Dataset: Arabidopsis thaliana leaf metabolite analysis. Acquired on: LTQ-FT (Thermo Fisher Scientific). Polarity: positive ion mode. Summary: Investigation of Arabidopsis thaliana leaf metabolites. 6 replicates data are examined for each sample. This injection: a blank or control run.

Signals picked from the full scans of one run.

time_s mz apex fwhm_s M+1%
2003 271.188 1.1e4 9 -
2003 308.003 1.0e4 20 -
2005 1101.642 9.4e3 6 -
2007 376.041 1.2e4 5 -
2007 1125.628 9.9e3 6 -
2007 311.001 8.1e3 5 -
2007 378.028 5.9e3 7 -
2008 378.039 1.3e4 6 -
2009 310.000 1.3e4 11 -
2010 249.206 1.8e4 17 -
2012 609.264 1.2e4 16 -
2015 810.889 1.3e4 13 -
2018 540.612 1.0e4 6 -
2023 249.206 1.6e4 6 -
2024 1146.752 1.6e4 10 -
2024 810.386 1.4e4 63 -
2024 378.028 9.2e3 18 -
2030 609.264 9.3e3 17 -
2033 310.000 1.2e4 12 -
2034 249.206 2.0e4 17 -
2037 607.265 1.2e4 21 -
2040 309.004 1.3e4 24 -
2047 249.206 1.6e4 8 -
2047 309.004 1.1e4 14 -
2048 610.294 8.0e3 6 -
2051 1125.630 1.3e4 13 -
2058 377.042 1.7e4 23 -
2060 249.206 1.9e4 21 -
2060 1104.703 1.4e4 9 -
2061 611.287 7.8e3 4 -
2069 379.038 2.0e4 13 -
2069 1120.730 1.9e4 16 -
2069 378.039 1.5e4 14 -
2079 1120.729 1.9e4 7 -
2079 249.206 1.7e4 7 -
2079 810.388 1.4e4 14 82
2079 310.000 1.2e4 9 -
2079 271.188 8.2e3 7 -
2081 376.031 7.5e3 8 -
2082 607.265 1.7e4 14 -
2084 376.042 1.6e4 13 -
2085 609.263 9.3e3 18 -
2088 249.206 1.8e4 9 -
2088 1119.599 1.1e4 6 -
2088 540.612 1.0e4 6 -
2091 310.000 1.4e4 6 -
2091 378.039 8.4e3 10 -
2098 249.206 1.5e4 7 -
2102 376.042 1.7e4 32 -
2103 930.491 2.1e4 20 -
2108 377.042 1.6e4 5 -
2108 249.206 1.5e4 15 -
2112 1125.632 1.5e4 8 -
2112 1100.586 1.9e4 18 -
2115 1101.590 1.1e4 5 -
2116 610.293 8.6e3 8 -
2122 1139.654 1.8e4 9 -
2122 912.480 1.1e4 12 -
2124 377.041 2.0e4 5 -
2130 609.264 8.7e3 6 -
2132 1139.653 1.2e4 5 -
2133 1125.630 1.0e4 10 -
2133 810.889 9.9e3 12 -
2135 378.040 1.0e4 8 -
2135 236.180 7.7e3 7 -
2139 309.004 1.1e4 8 -
2142 379.038 2.1e4 28 -
2142 1124.784 1.1e4 8 -
2145 1139.652 1.3e4 13 -
2147 376.042 1.3e4 32 -
2149 540.612 1.6e4 5 -
2157 311.001 1.1e4 10 -
2158 1125.632 1.3e4 11 -
2159 1118.670 8.2e3 9 -
2162 609.263 1.7e4 15 -
2162 1101.644 1.1e4 20 -
2166 953.430 1.6e4 6 -
2167 379.038 1.8e4 79 -
2167 540.946 1.5e4 13 -
2168 309.993 9.7e3 9 -
2179 810.384 8.3e3 15 127
2181 609.294 2.1e4 11 -
2183 609.264 7.7e3 8 -
2188 249.206 1.6e4 30 -
2191 811.920 2.1e4 5 -
2192 353.145 2.0e4 7 -
2195 953.427 1.9e4 7 -
2196 1139.652 1.9e4 18 -
2202 1101.643 1.5e4 34 -
2203 810.888 7.0e3 13 -
2206 1083.569 1.7e4 4 -
2206 810.386 1.2e4 5 -
2206 1101.594 1.2e4 7 -
2208 236.185 2.1e4 8 -
2209 385.147 2.1e4 5 -
2211 310.000 1.6e4 20 -
2219 376.042 1.7e4 37 -
2222 810.388 1.1e4 9 -
2225 1082.573 1.9e4 15 -
2225 378.039 1.3e4 14 -
2225 376.031 9.1e3 17 -
2229 609.264 1.0e4 17 -
2232 310.000 1.7e4 4 -
2232 611.287 1.2e4 20 -
2233 249.206 1.6e4 35 -
2235 540.612 1.8e4 11 -
2236 810.890 8.6e3 12 -
2236 376.046 8.2e3 6 -
2241 311.001 1.5e4 6 -
2242 609.264 8.4e3 17 -
2251 810.387 8.4e3 6 -
2255 1140.655 9.7e3 13 -
2255 540.612 2.0e4 8 55
2255 1104.707 1.1e4 4 -
2256 1118.670 8.3e3 9 -
2257 376.042 1.7e4 14 -
2257 378.039 1.4e4 28 -
2257 309.004 1.4e4 13 -
2262 235.177 1.8e4 15 -
2266 379.038 1.5e4 24 -
2269 309.004 1.2e4 5 -
2270 810.387 1.2e4 12 -
2272 249.206 1.6e4 4 -
2274 810.887 1.5e4 12 -
2277 1120.727 1.6e4 19 -
2281 894.468 2.0e4 12 -
2281 540.946 1.4e4 10 -
2282 1101.640 9.4e3 8 -
2283 308.003 1.4e4 19 -
2285 379.038 1.6e4 35 -
2288 894.469 1.7e4 5 -
2288 609.264 1.3e4 24 -
2290 1029.564 1.1e4 6 -
2291 1125.630 9.2e3 14 -
2292 309.004 1.5e4 6 -
2295 1125.727 8.7e3 5 -
2297 611.287 1.1e4 9 -
2298 378.039 1.4e4 15 -
2299 311.995 2.1e4 9 -
2302 1140.655 1.4e4 5 -
2303 953.426 1.7e4 5 -
2303 1010.551 1.5e4 9 -
2303 1125.630 8.9e3 8 -
2305 376.031 8.1e3 7 -
2306 309.004 9.8e3 11 -
2307 376.042 1.8e4 7 -
2311 607.265 2.1e4 19 -
2311 609.291 1.8e4 10 -
2312 540.612 2.1e4 7 73
2315 1253.529 1.2e4 7 -
2322 379.038 1.6e4 5 -
2322 810.447 8.0e3 5 -
2324 466.228 2.0e4 5 -
2333 309.993 7.2e3 5 -
2335 1125.744 9.8e3 7 -
2342 378.028 8.7e3 9 -
2343 378.039 1.2e4 22 -
2347 609.292 1.6e4 10 -
2348 1109.661 8.0e3 6 -
2352 810.387 1.2e4 45 -
2356 378.039 1.2e4 5 -
2358 1120.729 2.1e4 22 -
2358 309.004 1.7e4 22 -
2358 952.599 1.6e4 5 -
2363 376.032 1.2e4 12 -
2366 840.458 1.1e4 10 -
2367 611.287 1.5e4 16 -
2368 609.263 8.9e3 12 -
2369 1102.649 1.1e4 6 -
2376 1120.729 1.5e4 11 -
2379 1101.643 8.4e3 11 -
2380 377.041 1.7e4 25 -
2381 1125.631 1.6e4 9 -
2381 249.206 1.0e4 9 -
2386 609.292 1.8e4 10 -
2386 378.039 1.1e4 8 -
2387 1120.729 1.8e4 35 -
2387 1105.668 1.6e4 12 -
2389 810.387 8.0e3 13 -
2390 376.042 1.4e4 19 -
2390 609.263 9.7e3 9 -
2391 1125.631 1.0e4 4 -
2392 377.041 1.5e4 13 -
2395 1106.672 1.0e4 8 -
2396 311.001 1.1e4 8 -
2399 357.246 1.5e4 20 -
2401 378.039 9.0e3 7 -
2407 953.430 1.5e4 6 -
2407 376.042 1.3e4 6 -
2410 810.386 8.2e3 12 -
2413 1140.653 1.3e4 5 -
2413 1101.643 9.3e3 12 -
2416 540.947 2.0e4 39 -
2417 609.264 1.1e4 15 -
2418 309.004 1.2e4 14 -
2421 1123.778 8.9e3 5 -
2423 311.001 1.6e4 20 -
2427 609.290 1.6e4 10 -
2427 1105.668 1.3e4 4 -
2428 1140.654 1.8e4 8 -
